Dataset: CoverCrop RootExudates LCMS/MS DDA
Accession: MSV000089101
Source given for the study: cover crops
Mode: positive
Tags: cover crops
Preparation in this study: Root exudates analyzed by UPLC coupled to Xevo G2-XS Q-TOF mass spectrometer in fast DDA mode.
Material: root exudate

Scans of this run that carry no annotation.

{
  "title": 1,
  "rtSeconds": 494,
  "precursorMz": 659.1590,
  "peak_list": [[149.022, 6], [177.119, 4], [207.070, 8], [229.042, 6], [229.053, 6], [255.140, 5], [265.111, 8], [283.149, 4], [305.206, 4], [355.189, 6], [395.121, 4], [464.255, 6], [511.152, 10], [540.463, 5], [614.201, 4], [618.986, 7], [635.698, 4], [659.168, 100]]
}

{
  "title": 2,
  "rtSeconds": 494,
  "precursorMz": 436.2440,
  "peak_list": [[89.059, 22], [105.068, 56], [105.076, 42], [119.048, 16], [121.064, 100], [122.070, 14], [133.081, 23], [133.089, 48], [165.088, 46], [173.095, 11], [177.112, 19], [195.126, 12], [269.162, 21], [299.172, 20], [315.189, 51], [395.221, 22], [400.301, 23], [436.248, 13]]
}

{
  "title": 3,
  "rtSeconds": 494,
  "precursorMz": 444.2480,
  "peak_list": [[95.085, 9], [121.104, 20], [123.118, 11], [124.040, 19], [142.051, 15], [144.067, 18], [165.098, 9], [255.224, 14], [302.180, 10], [316.193, 15], [328.194, 10], [343.146, 8], [368.159, 18], [398.271, 100], [398.303, 10], [399.273, 41], [426.264, 19], [427.284, 13]]
}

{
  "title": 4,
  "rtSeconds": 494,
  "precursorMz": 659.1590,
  "peak_list": [[101.065, 27], [133.087, 39], [199.158, 68], [229.049, 100], [352.201, 34], [355.087, 41], [357.219, 40], [393.173, 30], [413.115, 36], [413.131, 63], [435.088, 30], [435.109, 43], [454.120, 24], [459.276, 24], [511.165, 59], [558.032, 54], [595.359, 25], [650.319, 25]]
}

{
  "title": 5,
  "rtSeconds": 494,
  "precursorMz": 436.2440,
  "peak_list": [[89.059, 35], [103.054, 18], [105.068, 43], [121.067, 100], [122.071, 18], [133.085, 40], [149.071, 12], [165.093, 22], [175.101, 13], [223.119, 10], [269.162, 11], [299.154, 13], [315.183, 17], [315.200, 10], [325.217, 9], [377.182, 13], [392.200, 9], [397.173, 11]]
}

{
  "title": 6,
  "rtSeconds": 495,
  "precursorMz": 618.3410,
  "peak_list": [[201.092, 5], [203.141, 6], [207.065, 9], [219.090, 4], [240.095, 5], [276.212, 5], [297.049, 8], [306.115, 8], [323.140, 12], [324.232, 100], [325.235, 25], [340.142, 4], [351.159, 7], [355.077, 6], [413.112, 10], [413.127, 18], [431.176, 5], [606.834, 5]]
}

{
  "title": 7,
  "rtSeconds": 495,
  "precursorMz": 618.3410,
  "peak_list": [[103.045, 25], [207.070, 25], [251.148, 19], [251.757, 24], [324.226, 64], [324.238, 100], [325.241, 55], [339.098, 17], [353.179, 22], [355.085, 17], [413.119, 69], [451.770, 22], [464.302, 17], [516.255, 26], [536.234, 21], [555.180, 16], [561.370, 19], [572.384, 17]]
}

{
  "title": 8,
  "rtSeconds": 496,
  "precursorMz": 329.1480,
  "peak_list": [[83.084, 6], [163.113, 17], [184.090, 6], [185.099, 6], [189.093, 9], [189.102, 5], [191.108, 14], [199.112, 5], [212.085, 8], [213.096, 11], [241.087, 100], [242.090, 18], [255.101, 10], [259.096, 8], [259.107, 7], [270.281, 5], [293.145, 6], [311.167, 7]]
}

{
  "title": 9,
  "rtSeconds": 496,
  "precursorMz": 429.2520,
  "peak_list": [[57.034, 36], [100.104, 59], [131.077, 93], [196.089, 52], [223.122, 100], [226.210, 42], [256.134, 48], [268.220, 43], [283.201, 53], [313.183, 41], [320.228, 65], [338.281, 36], [369.128, 43], [387.234, 57], [388.196, 71], [389.132, 37], [411.374, 51], [412.283, 59]]
}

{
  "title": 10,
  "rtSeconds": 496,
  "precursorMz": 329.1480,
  "peak_list": [[135.086, 6], [161.028, 5], [163.110, 11], [163.117, 12], [177.096, 6], [185.097, 6], [192.122, 5], [211.114, 6], [212.084, 8], [213.090, 13], [214.092, 10], [223.071, 5], [241.086, 100], [242.089, 11], [255.101, 10], [259.098, 9], [260.103, 5], [293.153, 6]]
}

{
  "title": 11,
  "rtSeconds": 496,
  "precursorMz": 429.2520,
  "peak_list": [[83.088, 27], [120.091, 35], [124.074, 28], [135.124, 38], [175.077, 31], [203.092, 29], [220.138, 27], [235.087, 49], [271.251, 32], [286.267, 26], [286.790, 35], [348.223, 36], [367.228, 26], [374.006, 53], [383.250, 27], [387.242, 35], [389.837, 100], [412.320, 53]]
}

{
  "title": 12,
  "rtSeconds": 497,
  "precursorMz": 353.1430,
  "peak_list": [[93.028, 32], [137.065, 32], [182.121, 29], [223.087, 31], [251.125, 62], [257.135, 31], [283.107, 29], [305.158, 84], [307.172, 33], [312.193, 55], [312.204, 89], [313.180, 100], [313.195, 48], [314.138, 54], [317.295, 29], [335.167, 29], [335.181, 53], [336.199, 28]]
}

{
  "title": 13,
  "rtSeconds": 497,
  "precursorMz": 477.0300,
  "peak_list": [[164.938, 10], [224.085, 7], [225.085, 5], [237.082, 5], [239.082, 5], [265.084, 100], [265.102, 14], [266.084, 5], [266.098, 9], [277.122, 8], [279.106, 26], [307.090, 6], [335.178, 5], [345.159, 6], [349.144, 17], [350.147, 10], [351.158, 5], [419.134, 7]]
}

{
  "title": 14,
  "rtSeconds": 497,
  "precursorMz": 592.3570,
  "peak_list": [[181.099, 11], [208.107, 18], [211.113, 9], [278.190, 100], [278.204, 40], [279.097, 8], [280.203, 18], [280.221, 20], [285.184, 9], [295.195, 11], [299.703, 7], [313.156, 9], [390.219, 9], [400.200, 11], [436.198, 8], [514.227, 9], [551.828, 7], [575.272, 18]]
}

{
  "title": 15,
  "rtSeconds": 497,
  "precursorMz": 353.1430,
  "peak_list": [[81.074, 31], [141.981, 33], [153.060, 50], [161.069, 33], [185.137, 31], [205.196, 33], [208.099, 39], [225.091, 74], [227.104, 57], [250.176, 35], [254.864, 51], [255.065, 37], [259.171, 37], [267.129, 74], [285.158, 41], [305.148, 88], [312.199, 100], [335.158, 39]]
}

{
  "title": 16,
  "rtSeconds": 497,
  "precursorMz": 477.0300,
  "peak_list": [[155.016, 6], [221.093, 8], [237.090, 15], [238.096, 5], [265.083, 100], [266.090, 20], [279.094, 16], [296.210, 6], [319.186, 7], [336.238, 8], [349.148, 13], [350.139, 14], [350.157, 18], [355.087, 6], [396.098, 6], [419.111, 8], [437.191, 14], [441.337, 6]]
}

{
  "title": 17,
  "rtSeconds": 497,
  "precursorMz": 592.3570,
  "peak_list": [[208.117, 12], [211.125, 28], [227.079, 22], [278.188, 43], [279.182, 12], [279.198, 12], [289.140, 11], [294.193, 15], [295.189, 13], [316.191, 17], [335.163, 13], [340.089, 11], [486.850, 15], [526.227, 11], [552.225, 22], [574.381, 19], [575.896, 13], [592.362, 100]]
}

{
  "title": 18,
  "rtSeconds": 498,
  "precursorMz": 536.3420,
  "peak_list": [[211.121, 64], [215.132, 30], [224.074, 27], [285.179, 34], [357.248, 34], [357.259, 26], [433.109, 27], [436.286, 100], [437.279, 55], [439.255, 38], [439.274, 36], [454.298, 52], [455.327, 45], [457.285, 40], [495.277, 43], [496.283, 31], [518.362, 43], [519.283, 26]]
}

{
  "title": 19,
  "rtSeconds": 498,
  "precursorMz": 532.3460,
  "peak_list": [[87.051, 18], [145.048, 12], [192.160, 12], [208.068, 10], [219.176, 100], [220.181, 14], [225.014, 23], [255.114, 9], [291.912, 15], [298.144, 11], [301.074, 12], [314.215, 58], [325.196, 12], [374.184, 12], [405.255, 12], [429.125, 14], [493.262, 13], [515.291, 14]]
}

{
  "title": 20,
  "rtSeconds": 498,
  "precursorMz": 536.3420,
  "peak_list": [[167.089, 20], [235.128, 16], [239.140, 16], [242.129, 17], [244.193, 26], [334.176, 18], [357.252, 51], [357.267, 27], [414.811, 18], [436.286, 54], [439.256, 83], [439.273, 100], [454.297, 60], [455.303, 17], [495.270, 45], [496.269, 28], [497.121, 19], [501.293, 28]]
}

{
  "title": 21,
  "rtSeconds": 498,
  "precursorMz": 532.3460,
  "peak_list": [[144.047, 11], [184.097, 8], [185.133, 9], [219.175, 100], [220.176, 9], [225.008, 12], [281.107, 14], [287.248, 8], [289.185, 9], [297.184, 10], [314.218, 32], [339.205, 7], [394.169, 7], [422.206, 10], [433.083, 9], [492.271, 8], [494.285, 11], [495.264, 12]]
}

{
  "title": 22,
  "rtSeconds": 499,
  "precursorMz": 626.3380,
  "peak_list": [[103.040, 25], [191.106, 19], [225.134, 52], [292.167, 18], [293.186, 19], [297.173, 24], [330.212, 30], [335.305, 37], [346.066, 25], [380.283, 18], [382.773, 17], [465.309, 20], [488.779, 17], [493.243, 25], [541.200, 32], [569.163, 18], [610.636, 21], [626.333, 100]]
}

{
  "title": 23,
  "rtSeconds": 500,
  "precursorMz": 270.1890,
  "peak_list": [[129.073, 22], [143.088, 28], [149.128, 19], [156.097, 23], [157.106, 29], [169.103, 36], [184.128, 20], [185.120, 68], [186.136, 18], [197.141, 27], [198.128, 44], [199.135, 100], [201.125, 30], [201.157, 26], [212.140, 20], [213.153, 50], [252.183, 37], [270.190, 69]]
}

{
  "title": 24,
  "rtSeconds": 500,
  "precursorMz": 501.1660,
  "peak_list": [[85.100, 5], [91.059, 4], [109.101, 5], [215.145, 12], [227.107, 5], [265.114, 4], [284.185, 5], [299.140, 4], [335.171, 5], [337.111, 12], [338.135, 4], [339.776, 6], [349.169, 6], [353.172, 100], [353.193, 13], [354.180, 19], [401.184, 4], [419.185, 4]]
}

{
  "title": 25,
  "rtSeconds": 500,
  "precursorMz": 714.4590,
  "peak_list": [[210.120, 6], [212.124, 11], [228.119, 4], [294.986, 5], [295.162, 6], [336.239, 5], [380.226, 3], [436.269, 4], [525.317, 3], [533.286, 5], [563.962, 3], [567.721, 5], [568.315, 3], [589.301, 3], [624.339, 3], [641.283, 3], [695.687, 7], [714.468, 100]]
}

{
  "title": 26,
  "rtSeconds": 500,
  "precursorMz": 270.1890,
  "peak_list": [[91.057, 25], [105.072, 19], [155.086, 35], [184.116, 19], [185.102, 21], [185.120, 76], [197.138, 58], [198.131, 91], [199.137, 100], [213.085, 21], [224.146, 20], [226.160, 41], [227.164, 25], [228.180, 26], [241.182, 46], [252.180, 96], [253.174, 18], [270.190, 53]]
}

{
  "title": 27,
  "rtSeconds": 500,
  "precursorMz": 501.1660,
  "peak_list": [[100.115, 6], [116.110, 6], [161.064, 6], [165.087, 6], [185.132, 6], [254.172, 5], [287.123, 4], [297.176, 7], [337.114, 16], [353.173, 100], [354.173, 6], [354.188, 16], [376.254, 5], [378.141, 8], [379.126, 4], [427.227, 20], [478.330, 5], [484.195, 5]]
}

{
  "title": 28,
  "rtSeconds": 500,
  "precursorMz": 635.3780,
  "peak_list": [[207.062, 41], [207.074, 41], [296.197, 47], [296.219, 82], [309.116, 73], [317.196, 69], [326.122, 48], [348.156, 36], [358.136, 36], [465.145, 56], [501.248, 45], [528.295, 43], [553.020, 36], [553.272, 58], [564.384, 64], [601.304, 35], [617.414, 100], [618.436, 47]]
}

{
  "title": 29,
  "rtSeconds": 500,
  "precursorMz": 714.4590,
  "peak_list": [[166.087, 27], [205.188, 32], [253.119, 27], [295.176, 100], [311.145, 40], [413.123, 37], [436.309, 55], [552.266, 31], [555.737, 64], [563.350, 29], [566.170, 42], [595.258, 35], [606.346, 31], [628.287, 34], [654.355, 36], [671.025, 31], [673.140, 42], [673.359, 31]]
}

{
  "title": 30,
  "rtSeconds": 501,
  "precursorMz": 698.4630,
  "peak_list": [[99.053, 28], [100.117, 49], [103.057, 27], [133.084, 45], [169.068, 31], [175.104, 35], [211.118, 39], [312.219, 100], [333.217, 35], [336.234, 31], [338.220, 51], [353.185, 36], [378.280, 39], [422.229, 29], [426.269, 30], [541.321, 36], [597.339, 35], [659.085, 29]]
}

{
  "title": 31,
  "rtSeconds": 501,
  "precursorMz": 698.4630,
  "peak_list": [[77.045, 24], [199.148, 19], [258.013, 18], [313.181, 35], [338.090, 18], [367.160, 17], [379.124, 15], [383.321, 19], [488.053, 18], [489.152, 18], [500.278, 30], [556.261, 22], [595.296, 16], [595.769, 16], [617.218, 16], [631.784, 23], [653.384, 18], [698.458, 100]]
}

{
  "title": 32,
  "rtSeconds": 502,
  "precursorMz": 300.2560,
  "peak_list": [[58.067, 19], [71.086, 9], [71.090, 8], [93.072, 8], [104.069, 100], [104.077, 28], [131.085, 13], [143.087, 12], [155.090, 19], [157.107, 9], [161.123, 10], [161.133, 8], [183.123, 12], [187.076, 12], [208.121, 11], [213.095, 10], [227.119, 13], [260.205, 15]]
}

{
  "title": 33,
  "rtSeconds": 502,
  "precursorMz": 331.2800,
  "peak_list": [[81.071, 2], [97.006, 4], [123.092, 2], [143.089, 3], [148.131, 3], [167.154, 100], [193.063, 3], [199.118, 2], [211.109, 2], [211.119, 3], [238.145, 4], [247.135, 3], [249.234, 80], [250.237, 2], [253.135, 2], [260.106, 2], [291.184, 10], [311.946, 2]]
}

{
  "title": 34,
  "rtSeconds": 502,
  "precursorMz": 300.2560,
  "peak_list": [[58.063, 11], [58.067, 26], [85.105, 10], [104.072, 100], [121.103, 7], [123.087, 6], [171.082, 8], [175.075, 7], [183.117, 6], [187.078, 10], [189.092, 14], [197.104, 6], [211.160, 7], [223.116, 7], [226.131, 9], [237.163, 7], [243.198, 6], [260.203, 6]]
}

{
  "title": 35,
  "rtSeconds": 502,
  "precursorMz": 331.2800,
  "peak_list": [[93.076, 3], [123.119, 3], [143.043, 4], [155.086, 3], [167.156, 100], [168.162, 5], [173.090, 3], [187.151, 7], [188.159, 6], [189.098, 4], [205.088, 3], [215.105, 3], [248.202, 3], [249.234, 79], [250.236, 14], [257.163, 3], [258.157, 3], [291.182, 3]]
}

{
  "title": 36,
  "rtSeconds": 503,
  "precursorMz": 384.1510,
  "peak_list": [[109.104, 7], [151.046, 7], [159.081, 9], [169.074, 10], [187.078, 17], [195.113, 7], [205.089, 24], [217.125, 9], [259.131, 20], [260.146, 7], [315.248, 7], [337.175, 13], [339.213, 8], [343.133, 7], [343.194, 13], [343.224, 100], [344.228, 39], [344.249, 9]]
}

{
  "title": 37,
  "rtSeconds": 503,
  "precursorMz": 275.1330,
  "peak_list": [[107.084, 20], [161.065, 19], [161.099, 20], [171.117, 30], [177.091, 41], [179.068, 26], [179.077, 100], [187.078, 41], [191.084, 36], [215.104, 19], [216.098, 19], [219.114, 49], [233.124, 38], [246.130, 28], [247.203, 20], [248.146, 49], [260.142, 24], [261.155, 64]]
}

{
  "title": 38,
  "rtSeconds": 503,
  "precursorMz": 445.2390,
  "peak_list": [[147.123, 6], [201.126, 6], [207.081, 8], [217.201, 5], [227.081, 5], [249.109, 5], [273.032, 5], [281.159, 9], [362.180, 27], [363.171, 16], [375.183, 6], [405.151, 7], [405.187, 6], [430.238, 100], [430.256, 36], [430.271, 13], [431.246, 23], [431.261, 11]]
}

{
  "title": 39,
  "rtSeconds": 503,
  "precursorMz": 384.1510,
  "peak_list": [[174.090, 8], [187.080, 13], [201.091, 12], [205.090, 20], [205.102, 19], [220.827, 8], [225.079, 11], [225.120, 9], [229.122, 8], [243.060, 10], [256.132, 8], [259.132, 13], [279.191, 13], [317.094, 10], [339.218, 10], [343.128, 10], [343.228, 100], [344.232, 42]]
}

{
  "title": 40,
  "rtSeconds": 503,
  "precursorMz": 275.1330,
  "peak_list": [[107.084, 37], [109.100, 30], [115.058, 27], [177.089, 26], [179.054, 34], [179.068, 100], [179.078, 29], [201.072, 30], [201.094, 32], [232.114, 34], [233.112, 32], [233.124, 36], [233.139, 38], [246.126, 36], [246.135, 52], [248.141, 47], [248.151, 42], [260.144, 69]]
}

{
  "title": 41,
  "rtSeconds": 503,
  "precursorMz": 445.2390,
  "peak_list": [[177.101, 14], [210.147, 15], [211.080, 15], [213.163, 13], [223.150, 16], [236.221, 13], [251.151, 17], [291.239, 15], [300.021, 14], [322.251, 17], [340.248, 22], [362.179, 20], [363.241, 15], [364.161, 23], [430.239, 100], [430.253, 68], [431.232, 30], [431.251, 87]]
}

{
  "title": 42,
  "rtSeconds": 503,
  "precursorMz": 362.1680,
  "peak_list": [[143.082, 22], [159.084, 100], [173.096, 15], [185.082, 21], [187.077, 24], [191.069, 15], [196.093, 22], [197.094, 25], [197.102, 16], [225.093, 29], [235.160, 15], [238.115, 16], [257.121, 15], [299.160, 18], [321.145, 15], [321.201, 75], [321.222, 28], [322.209, 29]]
}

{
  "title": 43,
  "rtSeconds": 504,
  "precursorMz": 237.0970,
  "peak_list": [[140.042, 5], [165.069, 7], [179.093, 6], [192.082, 8], [193.103, 11], [194.075, 9], [194.104, 6], [195.078, 4], [195.108, 4], [204.089, 5], [207.082, 100], [208.077, 4], [208.087, 7], [209.098, 12], [221.098, 57], [222.104, 76], [223.104, 11], [223.117, 5]]
}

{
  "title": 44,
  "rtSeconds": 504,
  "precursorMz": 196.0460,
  "peak_list": [[72.939, 6], [115.055, 9], [119.016, 5], [139.035, 5], [141.072, 23], [144.091, 6], [151.054, 7], [152.060, 9], [153.067, 18], [153.077, 25], [154.076, 17], [167.075, 100], [168.082, 53], [169.090, 6], [169.108, 12], [180.088, 16], [181.060, 7], [182.075, 21]]
}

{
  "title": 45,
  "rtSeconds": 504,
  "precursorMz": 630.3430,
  "peak_list": [[103.085, 6], [117.091, 5], [131.070, 10], [131.076, 6], [227.103, 6], [266.962, 5], [316.169, 100], [317.171, 13], [318.189, 5], [319.189, 10], [334.090, 6], [337.177, 4], [366.094, 5], [450.149, 6], [502.869, 6], [573.302, 7], [612.167, 5], [621.946, 5]]
}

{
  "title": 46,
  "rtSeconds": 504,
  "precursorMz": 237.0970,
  "peak_list": [[107.091, 6], [141.070, 5], [166.076, 6], [179.083, 6], [181.066, 6], [181.107, 5], [190.080, 6], [193.097, 6], [193.105, 7], [194.111, 6], [196.098, 9], [207.080, 100], [207.090, 22], [208.088, 9], [209.095, 5], [221.097, 34], [222.098, 27], [222.109, 52]]
}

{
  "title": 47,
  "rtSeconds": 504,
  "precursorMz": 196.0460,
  "peak_list": [[141.074, 12], [151.052, 9], [152.061, 11], [153.054, 6], [153.064, 13], [153.076, 25], [154.078, 18], [166.061, 8], [166.070, 16], [166.082, 15], [167.073, 100], [167.084, 25], [168.081, 54], [169.082, 5], [178.068, 5], [181.066, 9], [182.070, 16], [182.123, 5]]
}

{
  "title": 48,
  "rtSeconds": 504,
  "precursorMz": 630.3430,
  "peak_list": [[89.059, 9], [101.062, 9], [117.095, 16], [131.077, 59], [143.081, 12], [193.106, 16], [225.114, 12], [301.183, 14], [316.171, 99], [317.179, 21], [318.172, 21], [318.255, 10], [319.189, 100], [319.209, 21], [415.250, 9], [454.250, 14], [612.359, 9], [630.344, 16]]
}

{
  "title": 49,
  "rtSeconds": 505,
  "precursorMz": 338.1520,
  "peak_list": [[105.068, 49], [109.106, 54], [129.070, 35], [159.117, 56], [166.105, 68], [181.028, 38], [200.040, 39], [200.046, 100], [227.171, 37], [235.180, 40], [238.085, 52], [259.127, 86], [265.172, 83], [269.192, 86], [279.174, 35], [293.212, 37], [303.224, 49], [321.145, 77]]
}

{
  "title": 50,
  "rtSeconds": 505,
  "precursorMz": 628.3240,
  "peak_list": [[270.168, 3], [316.167, 100], [317.168, 16], [317.181, 9], [335.159, 9], [335.172, 4], [463.243, 3], [566.167, 4], [628.330, 4]]
}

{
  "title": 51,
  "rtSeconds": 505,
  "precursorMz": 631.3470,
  "peak_list": [[175.133, 2], [177.122, 3], [297.204, 3], [301.170, 2], [314.112, 2], [319.190, 100], [320.199, 12], [331.191, 3], [415.258, 3], [417.300, 2], [472.257, 2], [561.169, 2], [580.192, 2], [596.401, 3], [608.310, 2], [615.360, 3], [631.344, 18]]
}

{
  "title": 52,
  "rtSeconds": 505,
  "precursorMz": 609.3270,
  "peak_list": [[183.089, 9], [184.078, 7], [256.113, 7], [267.139, 8], [278.210, 10], [294.182, 9], [296.194, 11], [307.152, 7], [316.163, 100], [316.179, 48], [317.169, 24], [383.275, 8], [410.354, 6], [481.018, 7], [502.290, 8], [563.255, 7], [573.342, 8], [609.327, 62]]
}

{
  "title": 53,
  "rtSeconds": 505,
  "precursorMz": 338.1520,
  "peak_list": [[93.071, 46], [119.089, 39], [129.108, 41], [130.071, 58], [133.107, 37], [157.110, 41], [181.115, 52], [200.035, 38], [200.051, 100], [211.118, 54], [223.135, 34], [225.088, 63], [257.223, 55], [279.198, 35], [292.053, 44], [297.185, 43], [299.132, 47], [308.051, 42]]
}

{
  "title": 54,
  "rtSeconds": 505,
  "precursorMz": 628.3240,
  "peak_list": [[177.109, 2], [279.079, 2], [293.162, 4], [315.083, 3], [316.167, 100], [317.170, 6], [335.149, 2], [335.164, 10], [358.667, 5], [412.715, 4], [415.257, 4], [491.940, 3], [545.295, 4], [585.980, 3], [587.334, 2], [611.361, 2], [628.322, 7]]
}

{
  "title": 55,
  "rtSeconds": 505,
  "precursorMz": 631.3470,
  "peak_list": [[171.037, 3], [229.041, 3], [282.133, 2], [298.213, 2], [319.189, 100], [319.241, 3], [320.192, 17], [320.205, 6], [354.152, 4], [451.234, 3], [545.283, 2], [613.401, 4], [615.298, 4], [615.412, 2]]
}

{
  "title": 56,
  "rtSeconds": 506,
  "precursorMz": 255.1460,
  "peak_list": [[81.070, 70], [95.086, 79], [107.084, 69], [109.103, 100], [121.101, 50], [123.129, 39], [128.062, 27], [135.115, 23], [136.122, 24], [143.094, 34], [149.135, 59], [182.099, 35], [186.099, 26], [193.108, 29], [195.113, 33], [200.107, 96], [211.112, 46], [214.126, 26]]
}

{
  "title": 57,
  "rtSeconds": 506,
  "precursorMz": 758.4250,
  "peak_list": [[87.047, 15], [103.037, 48], [103.046, 26], [105.070, 22], [131.078, 12], [133.084, 20], [133.092, 14], [147.066, 20], [175.095, 16], [191.098, 16], [225.126, 10], [235.118, 17], [251.147, 11], [269.155, 57], [411.219, 11], [646.768, 11], [742.436, 14], [758.426, 100]]
}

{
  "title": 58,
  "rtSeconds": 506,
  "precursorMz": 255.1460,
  "peak_list": [[81.073, 36], [95.085, 26], [107.086, 35], [109.103, 37], [121.099, 26], [135.118, 63], [149.133, 90], [149.143, 34], [165.069, 27], [171.102, 31], [186.097, 49], [200.107, 67], [200.115, 75], [205.198, 100], [211.108, 28], [213.222, 71], [214.119, 28], [241.095, 39]]
}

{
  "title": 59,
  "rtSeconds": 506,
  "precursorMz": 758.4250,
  "peak_list": [[87.044, 13], [103.039, 36], [103.044, 39], [105.070, 16], [105.078, 19], [147.064, 15], [175.094, 14], [191.092, 23], [221.134, 13], [235.114, 24], [235.130, 14], [251.156, 17], [269.159, 20], [279.142, 17], [313.185, 22], [323.172, 16], [367.203, 13], [758.428, 100]]
}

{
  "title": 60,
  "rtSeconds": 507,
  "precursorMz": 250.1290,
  "peak_list": [[166.085, 7], [194.104, 9], [195.117, 19], [206.097, 13], [207.087, 10], [209.127, 9], [220.115, 8], [221.122, 100], [222.126, 34], [222.139, 7], [223.146, 7], [234.127, 11], [235.083, 6], [235.135, 57], [235.147, 33], [236.083, 7], [236.093, 9], [236.141, 13]]
}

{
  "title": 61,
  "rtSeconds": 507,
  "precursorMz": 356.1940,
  "peak_list": [[119.085, 30], [133.099, 25], [139.121, 24], [149.024, 16], [169.055, 19], [196.176, 31], [199.082, 19], [199.118, 19], [223.140, 23], [233.129, 40], [248.137, 16], [255.166, 34], [263.166, 17], [267.062, 16], [269.196, 29], [308.202, 100], [311.202, 18], [339.208, 16]]
}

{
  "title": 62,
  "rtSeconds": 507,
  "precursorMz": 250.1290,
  "peak_list": [[91.053, 7], [146.085, 6], [179.084, 7], [179.097, 5], [181.089, 5], [207.115, 9], [208.090, 8], [209.138, 5], [220.117, 12], [221.123, 100], [222.122, 19], [222.134, 20], [234.115, 5], [235.130, 40], [235.147, 9], [236.085, 6], [236.133, 5], [236.166, 9]]
}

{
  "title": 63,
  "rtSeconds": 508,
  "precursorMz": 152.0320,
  "peak_list": [[102.044, 13], [102.049, 15], [126.046, 100], [126.054, 44], [127.056, 11], [150.047, 49]]
}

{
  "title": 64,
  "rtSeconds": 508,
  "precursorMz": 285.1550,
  "peak_list": [[128.064, 6], [129.073, 4], [142.077, 3], [143.087, 7], [143.096, 5], [157.104, 7], [171.081, 29], [172.086, 3], [175.075, 13], [185.134, 3], [189.091, 100], [190.092, 3], [190.104, 4], [203.108, 8], [211.111, 5], [217.116, 3], [225.139, 4], [267.177, 6]]
}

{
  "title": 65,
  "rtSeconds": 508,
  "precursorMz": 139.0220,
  "peak_list": [[56.966, 6], [56.969, 4], [63.021, 9], [86.015, 9], [87.027, 3], [89.039, 56], [89.045, 12], [90.042, 3], [97.015, 9], [98.011, 3], [98.962, 3], [99.012, 17], [99.022, 10], [113.035, 40], [113.042, 100], [114.049, 3], [115.058, 7], [137.038, 8]]
}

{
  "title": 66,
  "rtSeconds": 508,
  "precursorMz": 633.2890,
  "peak_list": [[133.083, 14], [161.085, 11], [241.125, 15], [242.194, 22], [267.175, 19], [294.225, 11], [319.194, 100], [320.191, 90], [320.205, 18], [321.149, 13], [321.200, 26], [335.153, 24], [335.174, 34], [336.187, 12], [337.161, 23], [337.176, 26], [338.171, 17], [549.193, 11]]
}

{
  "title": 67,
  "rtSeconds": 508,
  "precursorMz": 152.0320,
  "peak_list": [[102.048, 10], [126.047, 100], [127.050, 7], [127.057, 6], [150.046, 37]]
}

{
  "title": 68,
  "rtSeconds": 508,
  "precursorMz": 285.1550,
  "peak_list": [[128.062, 4], [143.082, 3], [143.089, 3], [143.096, 3], [157.102, 5], [171.081, 32], [171.118, 4], [175.076, 14], [185.132, 5], [189.092, 100], [190.094, 8], [197.096, 3], [199.112, 3], [203.107, 3], [211.111, 3], [217.127, 3], [229.122, 6], [267.170, 3]]
}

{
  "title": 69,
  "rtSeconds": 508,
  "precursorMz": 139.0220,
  "peak_list": [[61.003, 5], [63.028, 7], [72.002, 4], [86.018, 4], [87.021, 15], [89.036, 42], [89.043, 48], [90.040, 7], [90.047, 9], [97.014, 8], [98.020, 10], [99.007, 15], [99.018, 12], [113.037, 100], [113.043, 62], [114.035, 8], [114.044, 11], [137.034, 12]]
}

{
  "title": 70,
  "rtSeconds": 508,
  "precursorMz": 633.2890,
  "peak_list": [[165.094, 30], [209.116, 28], [319.178, 48], [319.197, 19], [320.196, 100], [321.194, 52], [321.208, 56], [331.109, 26], [335.147, 23], [336.169, 36], [337.166, 26], [338.212, 54], [370.178, 22], [394.223, 19], [514.072, 23], [561.369, 19], [576.617, 21], [608.207, 37]]
}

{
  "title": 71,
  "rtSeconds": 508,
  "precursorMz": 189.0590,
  "peak_list": [[91.055, 2], [115.054, 6], [127.055, 10], [128.062, 100], [129.067, 9], [141.071, 3], [143.086, 11], [156.058, 5], [163.049, 2], [163.057, 8], [171.081, 22], [172.085, 2]]
}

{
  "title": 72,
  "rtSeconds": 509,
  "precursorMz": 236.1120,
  "peak_list": [[165.073, 14], [180.083, 12], [193.114, 12], [194.096, 26], [195.109, 13], [206.097, 33], [207.077, 20], [207.089, 23], [207.116, 17], [208.128, 16], [209.093, 13], [209.131, 14], [220.111, 39], [221.096, 44], [221.121, 100], [221.134, 35], [222.106, 53], [222.124, 44]]
}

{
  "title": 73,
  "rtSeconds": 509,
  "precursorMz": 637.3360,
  "peak_list": [[207.063, 2], [313.178, 2], [325.177, 100], [326.176, 5], [326.191, 3], [335.163, 51], [336.163, 6], [414.156, 2]]
}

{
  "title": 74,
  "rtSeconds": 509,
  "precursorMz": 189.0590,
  "peak_list": [[105.071, 2], [115.055, 5], [127.055, 13], [128.062, 100], [129.068, 9], [143.086, 11], [156.059, 5], [163.055, 9], [171.081, 24], [172.086, 3]]
}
